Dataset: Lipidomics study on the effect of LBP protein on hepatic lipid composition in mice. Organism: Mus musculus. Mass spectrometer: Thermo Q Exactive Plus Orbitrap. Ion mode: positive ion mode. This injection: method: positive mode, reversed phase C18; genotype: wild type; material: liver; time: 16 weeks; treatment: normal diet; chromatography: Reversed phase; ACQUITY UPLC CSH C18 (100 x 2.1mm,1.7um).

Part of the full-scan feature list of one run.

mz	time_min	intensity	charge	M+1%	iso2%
210.1344	7.86	1.1e5	-	-	-
312.2543	7.86	9.7e4	-	-	-
302.2338	7.86	9.6e4	-	-	-
512.4179	7.86	9.5e4	-	-	-
290.2700	7.86	7.8e4	-	-	-
243.0205	7.86	7.7e4	-	-	-
573.9027	7.86	7.6e4	-	-	-
1055.3034	7.86	7.4e4	-	-	-
824.7729	7.88	1.4e6	-	-	-
880.8350	7.88	1.4e6	-	-	-
807.5754	7.88	1.3e6	1	53	-
897.4857	7.88	1.2e6	1	54	-
895.7176	7.88	8.5e5	1	60	-
496.3419	7.88	8.4e5	-	-	-
768.5566	7.88	7.5e5	1	41	-
868.5289	7.88	7.2e5	1	65	-
897.7314	7.88	6.4e5	1	61	-
965.4712	7.88	5.5e5	1	66	-
930.8506	7.88	5.4e5	-	-	-
577.5217	7.88	4.2e5	-	-	-
365.1067	7.88	3.6e5	-	-	-
1741.0498	7.88	3.4e5	-	-	-
207.6397	7.88	3.4e5	-	-	-
920.5424	7.88	3.1e5	1	62	-
889.6246	7.88	2.8e5	-	-	-
869.7011	7.88	2.7e5	-	-	-
219.1374	7.88	2.5e5	-	-	-
207.6459	7.88	2.4e5	-	-	-
919.4743	7.88	2.3e5	-	-	-
906.7667	7.88	2.3e5	-	-	-
857.7596	7.88	2.2e5	1	63	-
946.6408	7.88	2.1e5	-	-	-
893.7032	7.88	2.0e5	-	-	-
207.8906	7.88	1.9e5	-	-	-
617.5174	7.88	1.9e5	-	-	-
1718.0658	7.88	1.9e5	-	-	-
923.7462	7.88	1.8e5	-	-	-
538.5215	7.88	1.7e5	-	-	-
546.4027	7.88	1.7e5	-	-	-
921.7325	7.88	1.7e5	-	-	-
228.1059	7.88	1.6e5	-	-	-
980.4387	7.88	1.5e5	-	-	-
447.3490	7.88	1.2e5	-	-	-
914.5243	7.88	1.2e5	1	82	-
399.3484	7.88	1.0e5	-	-	-
297.1707	7.88	9.9e4	-	-	-
528.4284	7.88	9.1e4	-	-	-
264.1970	7.88	8.9e4	-	-	-
226.1810	7.88	8.6e4	-	-	-
295.2187	7.88	8.4e4	-	-	-
205.0868	7.88	8.1e4	-	-	-
229.0122	7.88	7.7e4	-	-	-
462.3442	7.88	7.6e4	-	-	-
812.5254	7.90	6.3e5	1	59	-
281.1756	7.90	1.9e5	-	-	-
299.2228	7.90	1.7e5	-	-	-
980.2826	7.90	1.7e5	-	-	-
271.1914	7.90	1.5e5	-	-	-
516.4281	7.90	1.5e5	-	-	-
279.1964	7.90	1.4e5	-	-	-
358.2599	7.90	1.3e5	-	-	-
532.3869	7.90	1.3e5	-	-	-
399.3271	7.90	1.3e5	-	-	-
283.2640	7.90	1.3e5	-	-	-
961.4608	7.90	1.3e5	-	-	-
285.1706	7.90	1.3e5	-	-	-
397.3114	7.90	1.2e5	-	-	-
656.5855	7.90	1.1e5	-	-	-
432.2822	7.90	9.8e4	-	-	-
310.3114	7.90	9.7e4	-	-	-
227.2013	7.90	9.6e4	-	-	-
283.1550	7.90	9.0e4	-	-	-
300.2627	7.90	8.8e4	-	-	-
208.1341	7.90	8.8e4	-	-	-
206.1548	7.90	8.5e4	-	-	-
302.1969	7.90	8.1e4	-	-	-
388.2702	7.90	7.8e4	-	-	-
257.1395	7.92	1.4e5	-	-	-
274.1659	7.92	1.3e5	-	-	-
241.1808	7.92	1.2e5	-	-	-
233.1910	7.92	1.2e5	-	-	-
759.2259	7.92	1.0e5	-	-	-
258.2073	7.92	7.5e4	-	-	-
784.4907	7.95	1.1e6	1	44	-
818.5128	7.95	1.0e6	1	58	27
870.5269	7.95	7.6e5	1	43	-
774.5683	7.95	3.4e5	-	-	-
251.1651	7.95	9.4e4	-	-	-
929.5165	7.97	1.2e6	1	59	17
930.6089	7.97	6.8e5	1	62	-
923.5010	7.97	4.7e5	1	54	-
742.5408	7.97	3.4e5	-	-	-
939.4693	7.97	2.5e5	-	-	-
838.6102	7.97	1.5e5	-	-	-
570.4599	7.97	1.2e5	-	-	-
329.3255	7.97	1.1e5	-	-	-
343.1550	7.97	1.1e5	-	-	-
239.1288	7.97	1.1e5	-	-	-
273.1341	7.97	9.8e4	-	-	-
340.2946	7.97	8.0e4	-	-	-
826.5392	8.00	4.9e5	1	50	-
997.5042	8.00	2.9e5	1	52	-
768.4975	8.00	2.6e5	1	63	-
991.4883	8.00	2.4e5	1	50	-
629.5576	8.00	1.3e5	-	-	-
288.2543	8.00	1.3e5	-	-	-
1007.4578	8.00	1.2e5	-	-	-
436.3440	8.00	7.8e4	-	-	-
572.4909	8.00	7.6e4	-	-	-
325.2023	8.02	1.2e5	-	-	-
835.5365	8.04	1.4e6	1	50	-
806.4998	8.04	1.3e6	1	44	-
879.5010	8.04	8.4e5	1	54	-
828.4800	8.04	5.2e5	1	40	-
873.4855	8.04	3.0e5	-	-	-
941.4711	8.04	1.8e5	-	-	-
881.5946	8.04	1.8e5	-	-	-
822.4648	8.04	1.6e5	-	-	-
850.4594	8.04	1.2e5	-	-	-
844.4468	8.04	1.1e5	-	-	-
299.1863	8.04	9.7e4	-	-	-
810.5791	8.06	2.6e5	-	-	-
228.2695	8.06	8.6e4	-	-	-
424.8982	8.09	8.4e4	-	-	-
850.2541	8.11	1.2e6	1	78	66
814.5394	8.11	6.0e5	1	49	-
854.4939	8.11	1.4e5	-	-	-
810.5311	8.14	1.4e6	1	47	14
779.0411	8.14	6.4e5	-	-	-
914.5143	8.14	3.9e5	1	53	-
905.5168	8.14	3.9e5	-	-	-
397.7555	8.14	3.0e5	2	52	-
832.5158	8.14	2.6e5	1	64	-
876.5083	8.14	2.0e5	1	56	-
908.4951	8.14	2.0e5	1	75	-
800.5912	8.14	1.9e5	-	-	-
856.4806	8.14	1.7e5	-	-	-
856.5878	8.16	1.3e6	1	47	16
883.5336	8.16	1.1e6	1	52	-
861.5523	8.16	8.9e5	1	55	-
840.5090	8.16	4.5e5	1	50	-
815.6054	8.16	4.0e5	1	38	-
836.4969	8.16	3.7e5	1	45	51
301.5448	8.16	3.5e5	-	-	-
1535.0922	8.16	2.7e5	1	72	-
863.5145	8.16	2.1e5	-	-	-
898.4882	8.16	1.9e5	-	-	-
899.4971	8.16	1.8e5	-	-	-
814.6080	8.16	1.7e5	-	-	-
976.4851	8.16	1.7e5	-	-	-
239.1650	8.16	1.5e5	-	-	-
924.4700	8.16	1.4e5	-	-	-
488.3604	8.16	9.8e4	-	-	-
255.1234	8.16	8.7e4	-	-	-
260.1868	8.16	8.7e4	-	-	-
331.2854	8.16	8.5e4	-	-	-
294.2156	8.16	8.1e4	-	-	-
689.5626	8.18	1.5e6	1	33	9
872.7721	8.18	9.0e5	1	73	-
848.7737	8.18	8.6e5	1	58	-
900.8026	8.18	8.5e5	1	58	-
201.6397	8.18	8.0e5	-	-	-
850.7872	8.18	5.9e5	1	38	-
804.0477	8.18	5.7e5	-	-	-
898.7887	8.18	5.0e5	-	-	-
852.8033	8.18	4.3e5	-	-	-
1584.1042	8.18	4.1e5	1	65	78
846.7584	8.18	3.9e5	-	-	-
201.8905	8.18	3.8e5	-	-	-
865.6227	8.18	3.7e5	-	-	-
711.5439	8.18	3.4e5	-	-	-
958.5135	8.18	2.5e5	-	-	-
243.1602	8.18	1.7e5	-	-	-
211.1337	8.18	1.4e5	-	-	-
502.3764	8.18	1.4e5	-	-	-
328.2483	8.18	1.4e5	-	-	-
862.5031	8.18	1.4e5	-	-	-
314.2420	8.18	1.1e5	-	-	-
209.1182	8.18	1.1e5	-	-	-
992.4554	8.18	1.1e5	-	-	-
202.1081	8.18	1.0e5	-	-	-
295.1917	8.18	1.0e5	-	-	-
315.2541	8.18	1.0e5	-	-	-
800.5391	8.18	9.9e4	-	-	-
546.4383	8.18	9.3e4	-	-	-
269.1389	8.18	9.3e4	-	-	-
1054.3019	8.18	9.1e4	-	-	-
500.3968	8.18	8.7e4	-	-	-
201.6457	8.20	5.2e5	-	-	-
886.5132	8.20	3.9e5	1	65	-
829.0566	8.20	3.3e5	-	-	-
281.2486	8.20	3.2e5	-	-	-
890.5233	8.20	2.8e5	-	-	-
964.5295	8.20	2.8e5	-	-	-
281.2123	8.20	2.4e5	-	-	-
913.5294	8.20	2.3e5	-	-	-
422.7633	8.20	1.9e5	-	-	-
213.1130	8.20	1.9e5	-	-	-
285.2433	8.20	1.8e5	-	-	-
816.5487	8.20	1.3e5	-	-	-
